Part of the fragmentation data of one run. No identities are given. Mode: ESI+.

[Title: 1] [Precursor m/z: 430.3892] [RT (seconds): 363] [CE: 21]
(60.081,940) | (86.941,80)
(98.984,72) | (158.964,999)
(184.973,73) | (210.222,68)
(214.036,80) | (219.189,95)
(311.295,102) | (360.028,100)
(382.225,86) | (430.386,228)

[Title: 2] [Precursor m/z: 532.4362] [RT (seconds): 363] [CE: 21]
(142.123,999) | (167.003,124)
(202.090,193) | (493.522,127)

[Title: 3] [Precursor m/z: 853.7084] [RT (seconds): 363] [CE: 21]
(117.091,452) | (175.133,367)
(184.074,164) | (233.176,131)
(334.049,126) | (385.275,127)
(541.394,999) | (836.685,530)
(853.710,306)

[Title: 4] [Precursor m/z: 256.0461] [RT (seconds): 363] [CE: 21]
(194.009,704) | (256.046,999)

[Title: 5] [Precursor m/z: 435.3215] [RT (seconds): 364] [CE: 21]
(79.005,183) | (100.050,200)
(222.793,216) | (435.321,999)

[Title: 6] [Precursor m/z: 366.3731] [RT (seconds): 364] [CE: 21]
(284.295,96) | (366.373,999)

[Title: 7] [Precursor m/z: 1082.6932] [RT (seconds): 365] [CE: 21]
(194.942,68) | (219.174,204)
(415.176,159) | (471.235,93)
(472.243,142) | (527.298,76)
(563.227,870) | (564.230,850)
(619.290,423) | (620.292,570)
(675.353,734) | (676.356,856)
(712.280,92) | (729.289,270)
(730.293,458) | (731.416,634)
(732.418,999) | (738.588,81)
(785.346,92) | (786.357,154)
(787.477,169) | (788.484,645)
(842.420,124) | (844.546,176)
(1082.699,202)

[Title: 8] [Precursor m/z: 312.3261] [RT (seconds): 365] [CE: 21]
(51.993,8) | (93.019,7)
(93.984,7) | (141.845,7)
(202.090,15) | (312.326,999)

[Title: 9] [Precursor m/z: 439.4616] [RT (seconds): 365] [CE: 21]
(83.034,981) | (272.729,958)
(392.133,936) | (417.005,999)

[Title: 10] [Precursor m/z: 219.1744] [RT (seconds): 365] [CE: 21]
(68.886,18) | (103.104,20)
(151.969,15) | (154.025,18)
(200.109,17) | (219.174,999)

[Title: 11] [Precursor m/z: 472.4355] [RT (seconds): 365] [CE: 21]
(63.955,126) | (72.100,113)
(80.948,172) | (102.128,999)
(202.090,228) | (323.374,118)
(414.272,168)

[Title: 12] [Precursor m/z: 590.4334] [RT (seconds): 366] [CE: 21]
(102.128,999) | (590.432,172)

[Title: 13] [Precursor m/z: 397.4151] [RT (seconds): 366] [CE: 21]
(53.907,547) | (57.070,759)
(81.070,999) | (127.112,606)
(218.185,610) | (317.966,577)

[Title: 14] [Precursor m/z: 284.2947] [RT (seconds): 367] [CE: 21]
(284.056,8) | (284.295,999)

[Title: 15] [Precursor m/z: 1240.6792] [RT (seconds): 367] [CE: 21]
(170.172,718) | (512.966,844)
(635.768,819) | (834.054,885)
(866.524,999) | (888.274,864)

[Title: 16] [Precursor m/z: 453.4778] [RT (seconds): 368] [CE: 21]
(60.081,999) | (69.103,364)
(88.112,731) | (103.126,389)
(174.986,397) | (395.773,477)
(420.035,528)

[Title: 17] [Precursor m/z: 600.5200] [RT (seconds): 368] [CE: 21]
(133.086,999) | (148.832,763)
(311.062,791) | (594.508,870)

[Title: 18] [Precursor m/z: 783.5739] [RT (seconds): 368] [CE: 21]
(150.980,211) | (184.073,624)
(224.143,248) | (234.251,253)
(278.843,215) | (393.298,999)
(413.265,371) | (416.171,279)
(511.758,248) | (625.108,281)
(783.567,393)

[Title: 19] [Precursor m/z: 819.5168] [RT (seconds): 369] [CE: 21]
(184.074,999) | (210.172,579)
(217.921,590) | (275.010,581)
(429.239,879) | (506.237,552)
(592.949,530) | (690.137,497)

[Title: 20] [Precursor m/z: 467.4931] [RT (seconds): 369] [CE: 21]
(74.096,607) | (102.128,999)
(178.885,388) | (244.870,448)
(366.373,669)

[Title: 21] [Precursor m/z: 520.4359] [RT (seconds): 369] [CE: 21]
(57.949,132) | (75.070,122)
(80.958,116) | (83.907,117)
(89.046,155) | (102.128,999)
(170.030,130) | (171.790,139)
(188.008,132) | (393.402,135)
(486.498,126) | (520.433,144)

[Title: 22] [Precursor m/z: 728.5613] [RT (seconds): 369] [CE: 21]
(200.025,232) | (208.831,302)
(338.284,999) | (344.981,364)

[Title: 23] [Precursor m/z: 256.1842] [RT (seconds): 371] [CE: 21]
(194.009,77) | (256.184,999)

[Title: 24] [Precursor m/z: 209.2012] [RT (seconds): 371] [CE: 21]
(149.023,106) | (150.027,5)
(167.034,17) | (209.201,999)

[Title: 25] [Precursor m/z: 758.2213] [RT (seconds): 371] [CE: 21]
(109.906,24) | (120.095,25)
(149.045,99) | (167.056,37)
(184.073,136) | (221.084,59)
(225.043,51) | (226.913,24)
(239.095,70) | (281.051,147)
(285.009,32) | (299.062,282)
(341.018,64) | (355.071,117)
(359.028,146) | (415.037,125)
(429.088,116) | (499.488,22)
(503.107,131) | (573.992,25)
(590.766,25) | (758.221,999)

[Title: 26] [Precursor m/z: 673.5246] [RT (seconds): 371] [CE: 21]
(88.112,357) | (184.073,999)
(673.531,634)

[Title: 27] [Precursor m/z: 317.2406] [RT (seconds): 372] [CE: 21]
(102.128,999) | (104.014,403)
(122.063,440) | (125.980,382)
(283.732,369) | (299.161,407)

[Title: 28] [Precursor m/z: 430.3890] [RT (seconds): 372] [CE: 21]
(60.081,357) | (81.080,75)
(98.984,103) | (158.964,999)
(184.996,69) | (217.227,71)
(329.846,75) | (396.728,69)
(430.387,282)

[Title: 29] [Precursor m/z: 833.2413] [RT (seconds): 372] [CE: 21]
(88.040,54) | (184.074,173)
(221.085,96) | (239.095,54)
(283.019,159) | (299.062,84)
(355.070,290) | (356.070,140)
(413.267,76) | (414.268,106)
(549.338,60) | (573.484,75)
(696.845,54) | (708.617,64)
(793.812,70) | (833.241,999)

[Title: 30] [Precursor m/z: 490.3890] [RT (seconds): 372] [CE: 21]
(77.083,47) | (100.112,562)
(115.002,56) | (170.204,47)
(221.056,54) | (258.827,56)
(279.844,48) | (293.732,56)
(322.129,103) | (377.187,447)
(378.191,999) | (381.314,52)
(401.227,53) | (433.250,177)
(434.253,741) | (481.866,48)
(490.390,139)

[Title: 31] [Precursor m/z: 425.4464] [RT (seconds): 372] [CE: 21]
(60.081,252) | (64.977,201)
(158.964,999) | (170.953,192)
(202.090,334) | (366.371,287)
(369.279,231)

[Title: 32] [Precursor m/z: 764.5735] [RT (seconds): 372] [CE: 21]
(102.128,999) | (184.073,91)
(202.090,66) | (764.581,312)

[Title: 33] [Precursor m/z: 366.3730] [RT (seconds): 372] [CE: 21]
(284.295,83) | (366.373,999)

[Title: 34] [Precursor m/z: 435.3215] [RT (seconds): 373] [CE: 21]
(111.129,301) | (123.830,269)
(123.974,292) | (183.920,295)
(197.145,328) | (215.168,291)
(435.327,999)

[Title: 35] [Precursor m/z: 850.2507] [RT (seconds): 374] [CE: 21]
(184.073,61) | (223.064,121)
(281.052,124) | (285.010,93)
(297.082,76) | (299.061,198)
(341.018,130) | (355.070,999)
(356.071,46) | (359.029,257)
(371.101,492) | (415.038,45)
(429.088,244) | (445.119,174)
(815.214,155) | (850.252,912)

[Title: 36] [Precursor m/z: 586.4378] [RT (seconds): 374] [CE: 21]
(87.996,75) | (91.977,77)
(202.090,149) | (244.848,80)
(474.313,478) | (530.375,560)
(581.361,79) | (586.438,999)

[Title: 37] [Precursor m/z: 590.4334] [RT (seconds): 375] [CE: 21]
(102.128,999) | (590.432,209)

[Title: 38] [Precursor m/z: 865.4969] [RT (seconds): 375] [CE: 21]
(463.219,15) | (481.230,14)
(509.203,26) | (527.215,26)
(865.496,999)

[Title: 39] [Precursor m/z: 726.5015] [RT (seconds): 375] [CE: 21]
(102.128,999) | (184.073,221)
(726.502,415)

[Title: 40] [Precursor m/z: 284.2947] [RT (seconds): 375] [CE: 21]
(284.055,7) | (284.295,999)

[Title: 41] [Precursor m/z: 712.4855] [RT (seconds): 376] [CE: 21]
(88.112,999) | (712.487,332)

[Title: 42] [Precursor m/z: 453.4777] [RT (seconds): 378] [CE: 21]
(60.081,999) | (74.873,373)
(75.914,360) | (88.112,684)
(100.978,364) | (169.207,393)
(272.837,381) | (341.688,370)
(387.689,389) | (409.122,326)

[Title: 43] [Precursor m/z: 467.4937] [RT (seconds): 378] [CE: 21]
(64.081,486) | (67.064,578)
(74.096,999) | (102.128,917)
(366.374,745) | (378.720,599)

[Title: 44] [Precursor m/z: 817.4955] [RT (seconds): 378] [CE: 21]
(104.049,13) | (184.073,34)
(215.789,15) | (384.921,14)
(461.204,24) | (479.215,26)
(817.496,999)

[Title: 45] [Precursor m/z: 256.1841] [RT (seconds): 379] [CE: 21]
(194.009,77) | (256.184,999)

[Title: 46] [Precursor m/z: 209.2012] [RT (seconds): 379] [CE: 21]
(127.122,5) | (149.023,77)
(167.034,11) | (191.070,5)
(209.201,999)

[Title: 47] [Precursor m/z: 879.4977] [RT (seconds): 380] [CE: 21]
(286.990,306) | (305.000,13)
(597.241,12) | (879.497,999)

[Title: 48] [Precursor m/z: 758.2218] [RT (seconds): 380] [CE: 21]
(116.926,25) | (149.045,121)
(167.055,34) | (184.074,107)
(198.233,25) | (221.085,80)
(239.095,58) | (281.051,118)
(299.062,354) | (316.268,23)
(341.016,51) | (341.716,27)
(355.069,136) | (359.028,175)
(404.499,25) | (415.037,141)
(429.089,149) | (503.106,154)
(655.237,23) | (758.221,999)

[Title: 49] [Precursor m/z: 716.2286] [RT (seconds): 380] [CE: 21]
(81.911,211) | (99.960,203)
(100.111,215) | (184.073,926)
(199.140,217) | (202.090,330)
(210.967,213) | (237.080,500)
(293.279,223) | (299.061,271)
(341.144,225) | (355.069,999)
(371.102,446) | (429.089,780)
(445.121,232) | (463.225,226)
(513.907,220) | (627.288,218)
(636.842,241) | (667.182,280)
(716.228,613)

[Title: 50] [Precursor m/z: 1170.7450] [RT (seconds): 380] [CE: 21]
(170.132,109) | (203.085,545)
(219.174,121) | (237.112,999)
(238.115,221) | (277.694,112)
(293.175,985) | (294.178,337)
(358.914,93) | (593.686,113)
(604.527,107) | (814.795,115)
(820.474,265) | (876.531,185)
(986.531,145) | (1154.724,320)

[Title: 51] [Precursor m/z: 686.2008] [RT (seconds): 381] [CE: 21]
(175.964,65) | (223.951,60)
(277.888,65) | (306.361,69)
(324.277,70) | (357.068,142)
(359.027,124) | (360.029,81)
(361.030,76) | (429.088,83)
(430.088,106) | (431.086,237)
(445.491,68) | (651.890,72)
(686.202,999)

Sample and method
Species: Homo sapiens; human cytomegalovirus
Mass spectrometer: Thermo Orbitrap Exploris 240
Preparation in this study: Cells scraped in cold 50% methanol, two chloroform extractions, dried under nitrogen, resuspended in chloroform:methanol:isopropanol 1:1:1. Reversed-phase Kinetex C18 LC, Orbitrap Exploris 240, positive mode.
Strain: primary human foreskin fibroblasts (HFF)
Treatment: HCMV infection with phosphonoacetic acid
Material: cultured primary fibroblast cells
Method: positive mode, reversed phase C18
Time: 72 hours post infection
Dose: 100 ug/mL
Project: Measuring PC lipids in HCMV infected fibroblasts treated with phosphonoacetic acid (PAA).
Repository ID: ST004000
